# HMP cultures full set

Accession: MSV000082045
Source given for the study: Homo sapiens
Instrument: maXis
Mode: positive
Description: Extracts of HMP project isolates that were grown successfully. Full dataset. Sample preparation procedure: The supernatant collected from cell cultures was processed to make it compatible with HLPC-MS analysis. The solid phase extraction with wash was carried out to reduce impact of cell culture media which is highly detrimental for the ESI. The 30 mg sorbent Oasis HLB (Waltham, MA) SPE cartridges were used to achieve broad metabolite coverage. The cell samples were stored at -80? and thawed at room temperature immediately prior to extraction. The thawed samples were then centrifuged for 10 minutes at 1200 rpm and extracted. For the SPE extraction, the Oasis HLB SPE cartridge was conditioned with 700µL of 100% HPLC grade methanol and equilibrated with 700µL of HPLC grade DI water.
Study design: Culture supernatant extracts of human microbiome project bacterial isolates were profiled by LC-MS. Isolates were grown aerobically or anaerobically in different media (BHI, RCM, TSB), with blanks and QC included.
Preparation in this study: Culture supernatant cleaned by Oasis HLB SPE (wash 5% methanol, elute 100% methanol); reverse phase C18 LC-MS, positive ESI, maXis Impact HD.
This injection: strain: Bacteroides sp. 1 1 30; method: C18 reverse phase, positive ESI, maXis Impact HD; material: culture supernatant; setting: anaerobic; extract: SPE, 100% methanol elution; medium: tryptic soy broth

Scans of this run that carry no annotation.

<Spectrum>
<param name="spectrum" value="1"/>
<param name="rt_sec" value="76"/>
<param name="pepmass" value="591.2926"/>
<x>84.083 110.070 129.102 147.077 148.057 178.134 223.156 235.090 240.135 244.132 251.151 332.146 361.196 424.718 517.768 582.300 582.786 591.292</x>
<int>5 23 9 6 5 12 24 7 5 5 19 45 6 5 9 5 7 100</int>
</Spectrum>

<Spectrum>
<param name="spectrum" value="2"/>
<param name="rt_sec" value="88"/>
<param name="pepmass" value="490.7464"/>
<x>84.081 110.072 116.071 129.102 176.120 217.135 244.130 245.127 261.123 289.159 303.159 341.183 360.689 361.190 361.693 488.257</x>
<int>5 14 14 10 2 3 6 3 2 2 2 3 100 40 8 3</int>
</Spectrum>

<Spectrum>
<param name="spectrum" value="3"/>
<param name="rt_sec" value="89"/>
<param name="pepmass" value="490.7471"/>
<x>84.081 110.071 116.070 129.102 217.134 244.129 245.130 303.157 341.182 360.688 361.190 361.694 488.249</x>
<int>2 8 12 8 2 3 3 3 2 100 38 8 3</int>
</Spectrum>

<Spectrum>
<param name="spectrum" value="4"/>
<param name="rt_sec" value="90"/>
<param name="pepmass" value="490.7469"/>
<x>84.081 110.072 116.070 129.102 176.120 217.135 226.119 244.127 245.128 289.159 303.158 341.181 360.689 361.190 361.692 488.322</x>
<int>5 8 12 9 3 2 2 4 3 2 2 4 100 37 10 2</int>
</Spectrum>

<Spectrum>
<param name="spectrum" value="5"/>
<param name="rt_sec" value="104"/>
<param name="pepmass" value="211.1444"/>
<x>86.094 91.058 98.062 105.074 107.047 114.091 116.072 125.027 129.100 140.079 141.113 154.071 157.108 159.978 177.059 183.151 199.029 211.146</x>
<int>23 5 4 5 6 4 5 4 4 3 7 11 6 4 6 9 4 100</int>
</Spectrum>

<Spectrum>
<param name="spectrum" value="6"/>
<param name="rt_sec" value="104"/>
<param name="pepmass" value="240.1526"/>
<x>82.052 83.057 86.096 87.098 104.065 110.071 111.075 114.088 120.054 120.080 138.064 156.078 166.060 167.058 192.033 223.147 234.121 235.121</x>
<int>13 11 100 19 11 65 15 13 14 15 12 35 53 18 20 20 28 18</int>
</Spectrum>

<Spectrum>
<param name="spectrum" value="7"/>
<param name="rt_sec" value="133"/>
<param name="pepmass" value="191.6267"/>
<x>83.058 86.096 87.097 88.103 95.062 107.051 110.072 111.074 122.027 122.085 132.103 133.089 138.068 156.075 157.068 164.082 166.069 178.132</x>
<int>12 100 6 6 18 5 66 7 4 5 9 4 8 10 5 4 10 18</int>
</Spectrum>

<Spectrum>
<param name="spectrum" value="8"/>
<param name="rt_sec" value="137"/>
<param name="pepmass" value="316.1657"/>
<x>86.096 104.053 112.087 136.077 141.102 183.124 183.149 188.095 195.077 200.152 202.091 213.087 227.114 229.154 255.110 272.136 273.137 292.166</x>
<int>9 23 16 4 4 12 6 28 4 15 5 12 8 43 7 100 12 4</int>
</Spectrum>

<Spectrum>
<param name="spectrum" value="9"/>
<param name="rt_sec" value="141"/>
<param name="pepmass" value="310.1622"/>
<x>84.079 104.051 105.054 106.046 120.079 129.100 130.048 130.084 147.110 199.114 217.131 226.151 244.162 245.128 245.160 251.119 279.112 286.162</x>
<int>13 81 4 3 13 9 3 8 14 4 16 9 100 14 11 4 4 8</int>
</Spectrum>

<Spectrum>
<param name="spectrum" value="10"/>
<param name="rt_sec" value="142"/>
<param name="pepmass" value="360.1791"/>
<x>86.093 104.048 116.065 120.076 181.089 201.097 213.115 217.124 229.091 229.145 230.148 245.119 360.179</x>
<int>4 19 3 4 3 12 3 7 12 100 10 4 33</int>
</Spectrum>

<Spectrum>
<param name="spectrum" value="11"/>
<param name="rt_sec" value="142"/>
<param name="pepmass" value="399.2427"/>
<x>86.092 143.111 171.104 215.130 229.145 230.148</x>
<int>4 11 5 12 100 10</int>
</Spectrum>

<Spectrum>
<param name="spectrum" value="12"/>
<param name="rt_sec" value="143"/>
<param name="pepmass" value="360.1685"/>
<x>86.090 104.045 116.062 120.072 155.110 181.083 200.125 201.090 213.107 217.119 228.115 229.084 229.138 230.142 245.110 360.168</x>
<int>7 20 3 4 2 3 8 11 3 10 2 12 100 7 5 35</int>
</Spectrum>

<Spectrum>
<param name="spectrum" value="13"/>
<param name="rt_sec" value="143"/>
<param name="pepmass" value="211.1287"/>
<x>86.090 98.053 114.082 127.078 137.060 138.117 153.055 154.062 155.069 155.141 166.109 183.136 184.137 194.101 211.129</x>
<int>14 6 4 1 1 7 2 14 2 4 1 12 1 1 100</int>
</Spectrum>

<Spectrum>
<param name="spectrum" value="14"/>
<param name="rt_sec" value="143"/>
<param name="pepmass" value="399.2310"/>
<x>86.089 110.063 116.063 129.092 143.108 156.066 171.101 175.096 183.136 201.110 212.088 215.123 229.138 230.142 245.096 284.176 286.153 399.229</x>
<int>18 4 4 3 15 2 11 3 3 11 2 9 100 10 3 3 2 2</int>
</Spectrum>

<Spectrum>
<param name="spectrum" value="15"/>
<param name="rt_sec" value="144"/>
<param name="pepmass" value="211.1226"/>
<x>86.088 87.090 98.049 113.059 114.079 127.073 137.056 138.114 153.049 154.057 155.061 155.137 156.142 166.106 183.130 184.135 194.098 211.123</x>
<int>14 1 6 1 3 1 1 7 2 12 2 4 1 1 11 1 1 100</int>
</Spectrum>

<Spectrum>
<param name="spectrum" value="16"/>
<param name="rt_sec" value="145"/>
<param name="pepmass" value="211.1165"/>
<x>86.084 87.089 98.048 114.076 126.027 127.070 137.052 138.110 153.045 154.054 155.135 156.137 166.101 167.134 183.125 184.128 194.095 211.117</x>
<int>12 1 5 6 1 1 1 4 1 13 2 1 1 1 10 1 1 100</int>
</Spectrum>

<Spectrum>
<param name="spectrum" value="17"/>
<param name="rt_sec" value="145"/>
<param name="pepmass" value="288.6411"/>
<x>83.049 86.085 93.033 95.047 110.057 111.059 116.055 117.058 138.048 161.088 178.110 183.126 206.102 211.117 223.126 224.130 251.117 252.119</x>
<int>3 23 2 3 100 5 78 5 5 3 24 3 3 2 42 4 46 6</int>
</Spectrum>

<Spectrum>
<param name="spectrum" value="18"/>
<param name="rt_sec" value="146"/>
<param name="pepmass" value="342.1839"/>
<x>86.082 183.119 211.110 229.118 230.121 342.184</x>
<int>12 8 11 100 10 21</int>
</Spectrum>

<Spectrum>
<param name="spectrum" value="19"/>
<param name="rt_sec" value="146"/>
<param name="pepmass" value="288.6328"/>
<x>83.047 86.082 95.044 110.053 111.056 116.052 117.054 138.043 161.083 178.105 179.109 183.120 206.096 223.120 224.123 251.110 252.113</x>
<int>3 25 3 100 5 75 5 4 4 24 2 4 3 41 4 44 7</int>
</Spectrum>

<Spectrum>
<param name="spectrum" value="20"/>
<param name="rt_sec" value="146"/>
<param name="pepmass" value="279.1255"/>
<x>84.030 86.082 87.087 103.038 120.061 121.063 132.080 166.060 167.061 233.125 279.124</x>
<int>3 95 7 3 100 5 2 20 3 3 12</int>
</Spectrum>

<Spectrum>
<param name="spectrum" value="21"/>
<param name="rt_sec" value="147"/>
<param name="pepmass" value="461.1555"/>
<x>86.080 101.052 104.033 110.050 157.067 178.100 205.062 223.113 229.111 230.114 233.052 251.102 433.211</x>
<int>3 2 3 12 13 4 15 8 100 12 4 12 2</int>
</Spectrum>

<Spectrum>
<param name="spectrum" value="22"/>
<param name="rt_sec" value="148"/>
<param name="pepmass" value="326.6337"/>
<x>84.025 86.077 115.060 116.045 128.079 130.021 147.044 169.097 185.125 186.127 197.085 198.087 213.114 227.054 244.076 245.077 310.145 311.149</x>
<int>6 38 3 4 8 13 26 23 40 4 18 5 19 16 100 9 15 4</int>
</Spectrum>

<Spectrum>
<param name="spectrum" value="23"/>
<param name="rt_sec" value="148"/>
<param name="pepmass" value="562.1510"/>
<x>104.027 130.054 141.031 157.058 175.064 185.046 203.053 229.098 230.101 316.054 334.061 360.106 361.109 562.152</x>
<int>12 9 3 2 6 10 7 100 12 9 2 15 3 4</int>
</Spectrum>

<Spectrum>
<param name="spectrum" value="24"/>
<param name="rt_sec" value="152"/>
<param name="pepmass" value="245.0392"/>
<x>91.022 98.004 98.026 111.986 120.037 121.041 125.022 126.032 131.003 148.021 153.009 154.017 172.050 181.021 200.032 217.056 218.058 245.038</x>
<int>2 1 3 3 47 3 2 1 2 1 3 52 8 1 1 14 2 100</int>
</Spectrum>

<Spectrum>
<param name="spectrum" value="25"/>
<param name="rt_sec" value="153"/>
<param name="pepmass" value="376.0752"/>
<x>86.062 103.014 120.033 121.036 132.050 217.049 218.050 229.065 230.067 245.032 246.035 376.075</x>
<int>4 2 39 3 2 18 2 100 9 18 2 28</int>
</Spectrum>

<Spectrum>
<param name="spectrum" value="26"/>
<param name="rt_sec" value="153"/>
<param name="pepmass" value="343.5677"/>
<x>86.063 112.042 116.025 120.034 127.036 142.042 154.038 155.020 156.033 164.016 169.042 186.061 197.024 214.046 217.046 229.064 230.066 311.061</x>
<int>10 18 18 14 13 39 7 12 17 7 25 15 12 33 7 100 11 12</int>
</Spectrum>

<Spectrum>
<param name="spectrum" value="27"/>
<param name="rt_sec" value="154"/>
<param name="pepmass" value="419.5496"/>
<x>86.059 120.029 127.032 133.004 155.016 183.072 212.997 217.042 230.017 231.019 240.070 245.025 252.027 337.081 338.083 365.064 366.067 399.035</x>
<int>6 7 9 6 26 14 15 24 100 10 4 13 12 35 7 30 7 14</int>
</Spectrum>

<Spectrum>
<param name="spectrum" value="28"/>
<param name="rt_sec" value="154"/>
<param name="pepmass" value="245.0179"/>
<x>98.016 103.007 120.027 121.030 125.013 130.991 137.011 152.997 154.004 155.007 172.034 217.036 245.018</x>
<int>10 2 52 4 1 1 1 4 31 2 5 9 100</int>
</Spectrum>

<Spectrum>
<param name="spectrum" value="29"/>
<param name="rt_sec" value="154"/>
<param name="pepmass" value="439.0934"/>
<x>86.057 98.015 116.018 125.998 183.067 184.070 185.081 211.049 212.052 213.063 229.051 230.054 296.099 324.082 325.084 326.061 327.063 439.093</x>
<int>40 4 24 4 53 5 2 100 10 6 39 5 4 57 9 33 5 80</int>
</Spectrum>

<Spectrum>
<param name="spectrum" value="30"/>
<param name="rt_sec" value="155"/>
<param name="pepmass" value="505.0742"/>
<x>86.057 136.014 229.051 230.054 249.048 277.030</x>
<int>5 18 100 11 11 4</int>
</Spectrum>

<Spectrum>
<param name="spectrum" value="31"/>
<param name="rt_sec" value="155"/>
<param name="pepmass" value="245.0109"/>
<x>98.013 103.003 120.023 121.024 125.011 130.987 152.992 154.000 155.002 172.030 217.029 245.011</x>
<int>14 2 64 4 3 2 6 44 4 4 8 100</int>
</Spectrum>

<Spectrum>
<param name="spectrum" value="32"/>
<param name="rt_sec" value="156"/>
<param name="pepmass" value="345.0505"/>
<x>86.054 110.017 111.019 116.013 137.997 165.979 178.046 179.048 183.059 211.041 217.042 223.045 224.048 229.042 230.044 234.009 251.026 252.030</x>
<int>27 100 5 32 7 12 36 4 6 5 5 52 4 57 7 7 78 10</int>
</Spectrum>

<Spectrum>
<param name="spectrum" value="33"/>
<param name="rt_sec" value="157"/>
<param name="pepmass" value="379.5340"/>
<x>84.006 102.008 118.032 120.026 141.037 143.052 171.034 183.029 199.017 217.034 226.999 229.013 245.016 268.043 316.021 326.021 344.025 345.027</x>
<int>22 49 100 39 13 68 53 20 30 91 64 35 83 61 14 22 79 13</int>
</Spectrum>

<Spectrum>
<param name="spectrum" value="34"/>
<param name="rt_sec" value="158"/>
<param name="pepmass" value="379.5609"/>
<x>84.012 102.015 118.041 120.034 141.047 143.063 169.032 171.047 183.042 199.030 217.049 227.015 229.030 245.033 246.037 268.062 326.045 344.048</x>
<int>27 46 100 38 16 55 13 53 15 28 80 57 33 71 13 50 19 61</int>
</Spectrum>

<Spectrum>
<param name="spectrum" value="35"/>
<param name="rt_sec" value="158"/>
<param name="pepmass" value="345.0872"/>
<x>83.029 86.063 110.029 111.029 116.026 138.015 165.998 178.066 211.065 217.068 223.069 224.072 229.066 230.069 233.050 234.033 251.053 252.059</x>
<int>6 34 100 7 65 5 16 29 9 6 45 6 59 6 5 5 81 7</int>
</Spectrum>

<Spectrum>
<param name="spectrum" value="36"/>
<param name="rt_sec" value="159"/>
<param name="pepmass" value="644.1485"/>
<x>116.033 120.043 127.046 155.032 199.044 217.065 227.032 229.082 230.086 245.050 302.054 341.073 344.073 345.074 530.130 531.131 588.117 589.118</x>
<int>7 12 26 25 16 17 12 100 11 10 8 9 55 10 72 22 38 11</int>
</Spectrum>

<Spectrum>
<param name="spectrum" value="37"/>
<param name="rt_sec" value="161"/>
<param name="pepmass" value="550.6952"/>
<x>120.060 127.065 133.037 136.051 155.054 183.117 213.050 217.096 230.073 231.076 235.103 245.086 263.093 337.164 360.128 365.154 366.157 399.132</x>
<int>4 5 5 25 16 8 9 13 100 11 17 8 7 13 4 17 4 4</int>
</Spectrum>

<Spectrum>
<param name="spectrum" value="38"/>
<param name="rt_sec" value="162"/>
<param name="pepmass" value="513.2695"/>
<x>84.040 86.093 101.067 120.077 126.050 167.112 171.143 195.107 199.138 217.127 227.096 245.106 246.109 292.156 342.170 427.257 455.251 472.277</x>
<int>6 7 5 20 8 6 29 9 16 18 7 100 12 5 12 5 13 5</int>
</Spectrum>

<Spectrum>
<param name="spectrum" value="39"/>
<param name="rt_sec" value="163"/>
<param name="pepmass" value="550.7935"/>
<x>86.096 116.071 120.081 127.087 136.075 155.082 183.149 213.088 217.134 230.114 231.112 235.145 245.126 263.140 326.208 337.223 365.220 399.204</x>
<int>4 4 4 4 21 12 8 7 11 100 10 16 9 9 5 12 19 4</int>
</Spectrum>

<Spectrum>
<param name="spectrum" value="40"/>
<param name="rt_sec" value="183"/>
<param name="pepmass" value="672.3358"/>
<x>116.070 146.035 183.149 211.145 229.155 231.123 234.051 235.054 252.061 253.062 319.140 320.144 326.208 327.212 347.135 444.188 445.191 557.275</x>
<int>25 14 49 66 18 7 54 10 49 6 92 18 100 14 41 47 10 25</int>
</Spectrum>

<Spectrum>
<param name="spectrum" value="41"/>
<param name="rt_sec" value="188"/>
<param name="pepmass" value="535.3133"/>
<x>140.109 166.124 180.102 181.106 182.120 194.118 196.168 215.140 229.156 237.197 265.192 266.200 293.188 294.191 321.181 322.183 418.234 535.312</x>
<int>4 4 59 7 19 21 6 5 5 14 43 5 100 17 29 7 7 14</int>
</Spectrum>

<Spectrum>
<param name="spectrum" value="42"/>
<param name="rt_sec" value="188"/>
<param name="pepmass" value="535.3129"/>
<x>152.074 180.103 181.106 182.117 194.116 196.170 229.153 237.195 265.192 266.198 293.186 294.190 321.180 322.185 418.232 419.233 533.286 535.313</x>
<int>5 39 5 13 22 8 7 12 36 8 100 23 27 4 11 5 5 18</int>
</Spectrum>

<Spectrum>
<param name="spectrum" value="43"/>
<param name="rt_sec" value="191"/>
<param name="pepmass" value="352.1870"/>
<x>86.095 120.082 124.091 140.070 161.116 179.116 194.117 195.120 207.043 223.086 235.108 236.116 251.211 271.112 279.207 280.216 307.200 321.121</x>
<int>7 6 6 9 6 25 100 8 6 6 74 6 10 7 16 7 39 8</int>
</Spectrum>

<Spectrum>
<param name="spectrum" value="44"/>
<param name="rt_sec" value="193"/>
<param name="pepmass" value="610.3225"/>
<x>86.098 138.090 184.080 185.082 186.081 198.124 213.086 226.117 229.156 230.115 231.118 283.144 311.146 339.202 389.695 468.247 581.329 582.330</x>
<int>13 29 94 10 7 6 9 10 9 100 14 7 18 10 7 12 16 7</int>
</Spectrum>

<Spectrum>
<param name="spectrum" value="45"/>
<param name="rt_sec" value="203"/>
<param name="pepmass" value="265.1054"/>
<x>96.042 120.080 151.075 154.052 155.045 193.087 207.164 210.104 218.076 227.065 250.132 265.106</x>
<int>8 20 10 9 8 8 7 11 7 4 13 100</int>
</Spectrum>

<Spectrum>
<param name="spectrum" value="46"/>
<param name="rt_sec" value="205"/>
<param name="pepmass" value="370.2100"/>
<x>86.094 132.100 160.050 178.061 179.062 183.150 188.045 206.056 207.058 211.145 229.155 230.157 273.134 274.140 301.130 302.133 302.169 306.053</x>
<int>13 4 31 36 3 20 16 18 3 8 72 8 100 9 75 20 4 2</int>
</Spectrum>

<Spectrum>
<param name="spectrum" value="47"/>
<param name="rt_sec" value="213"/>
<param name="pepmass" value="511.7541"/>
<x>119.087 143.000 152.979 185.013 201.006 203.183 219.021 261.025 279.040 423.376 463.290 481.090 491.241 491.733 500.245 500.748 501.245 511.754</x>
<int>8 9 8 8 12 9 11 14 9 8 18 19 34 13 100 69 38 9</int>
</Spectrum>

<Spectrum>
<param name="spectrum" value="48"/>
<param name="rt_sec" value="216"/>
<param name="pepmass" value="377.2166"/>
<x>120.079 143.124 147.112 149.081 166.085 167.074 192.117 227.108 235.105 279.110 285.158 297.085 337.105 338.998 353.170 357.282 375.010 375.145</x>
<int>100 25 22 20 35 20 21 23 20 32 23 23 23 31 25 27 21 23</int>
</Spectrum>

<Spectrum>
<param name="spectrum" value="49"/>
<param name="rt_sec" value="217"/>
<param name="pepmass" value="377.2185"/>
<x>96.081 141.061 153.045 166.088 167.091 178.084 207.081 217.106 226.153 229.156 234.978 261.163 295.094 308.192 313.116 314.109 336.081 377.223</x>
<int>7 5 8 9 7 6 5 7 5 13 5 7 5 6 5 7 6 100</int>
</Spectrum>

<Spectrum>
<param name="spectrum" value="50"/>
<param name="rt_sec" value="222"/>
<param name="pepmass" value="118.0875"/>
<x>76.926 77.998 91.054 100.078 104.931 118.087</x>
<int>4 12 11 9 12 100</int>
</Spectrum>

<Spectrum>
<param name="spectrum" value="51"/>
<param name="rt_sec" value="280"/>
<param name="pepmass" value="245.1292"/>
<x>98.058 120.082 124.094 128.986 137.074 138.064 154.075 169.921 172.102 173.981 179.960 184.024 197.135 208.168 217.133 219.026 223.076 245.130</x>
<int>8 39 8 10 10 8 9 9 13 12 8 10 8 10 9 9 9 100</int>
</Spectrum>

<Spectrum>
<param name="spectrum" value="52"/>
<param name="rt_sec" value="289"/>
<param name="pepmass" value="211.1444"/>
<x>86.098 98.062 109.103 114.089 138.127 151.004 153.072 154.062 154.097 155.085 167.058 170.062 183.144 189.080 193.108 195.075 211.146</x>
<int>20 7 2 3 7 4 3 3 3 2 3 2 8 3 4 3 100</int>
</Spectrum>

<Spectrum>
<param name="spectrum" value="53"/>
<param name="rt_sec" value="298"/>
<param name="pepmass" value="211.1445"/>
<x>86.096 87.100 99.063 99.991 114.096 153.064 154.071 155.070 156.078 167.024 167.059 167.963 176.014 183.147 186.986 193.018 194.121 211.145</x>
<int>13 4 5 4 5 3 6 3 4 3 3 3 3 7 3 5 5 100</int>
</Spectrum>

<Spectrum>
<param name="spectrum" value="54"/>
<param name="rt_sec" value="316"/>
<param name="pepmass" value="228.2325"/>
<x>84.958 125.072 153.102 168.074 181.091 181.194 182.100 182.819 183.079 183.102 188.092 213.032 228.229</x>
<int>5 8 14 8 10 6 10 6 6 11 6 17 100</int>
</Spectrum>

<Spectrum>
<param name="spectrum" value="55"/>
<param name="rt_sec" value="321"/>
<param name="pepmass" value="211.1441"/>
<x>85.105 86.098 87.101 114.092 128.092 138.129 147.978 153.067 154.069 155.158 156.145 159.078 173.953 183.148 186.011 192.037 195.907 211.146</x>
<int>4 21 3 3 3 3 4 3 2 4 2 4 3 15 4 4 2 100</int>
</Spectrum>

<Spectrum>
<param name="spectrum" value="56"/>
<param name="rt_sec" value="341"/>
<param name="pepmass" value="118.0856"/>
<x>103.524 118.088</x>
<int>11 100</int>
</Spectrum>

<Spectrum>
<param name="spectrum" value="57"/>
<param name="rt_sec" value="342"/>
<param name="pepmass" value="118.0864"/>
<x>76.935 118.086</x>
<int>11 100</int>
</Spectrum>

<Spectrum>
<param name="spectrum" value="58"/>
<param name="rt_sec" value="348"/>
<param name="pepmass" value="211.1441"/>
<x>86.096 87.098 88.021 98.059 114.088 122.085 130.931 154.076 178.227 179.187 183.146 196.203 211.146</x>
<int>12 12 5 3 3 3 5 5 5 5 8 3 100</int>
</Spectrum>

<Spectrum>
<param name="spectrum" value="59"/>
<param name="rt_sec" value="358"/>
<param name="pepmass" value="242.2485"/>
<x>140.081 152.071 154.072 170.013 174.948 179.008 184.901 200.090 201.983 202.125 205.877 223.203 224.099 225.055 228.865 229.099 242.249</x>
<int>8 12 10 12 9 11 15 9 22 10 5 9 8 8 9 9 100</int>
</Spectrum>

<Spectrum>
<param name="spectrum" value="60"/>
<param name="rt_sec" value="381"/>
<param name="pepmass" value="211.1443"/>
<x>86.099 98.061 114.093 123.115 130.961 137.074 138.123 140.147 150.061 154.076 162.009 166.122 168.130 183.133 186.174 194.117 198.081 211.147</x>
<int>9 9 4 5 6 5 3 6 5 5 5 4 4 4 6 4 3 100</int>
</Spectrum>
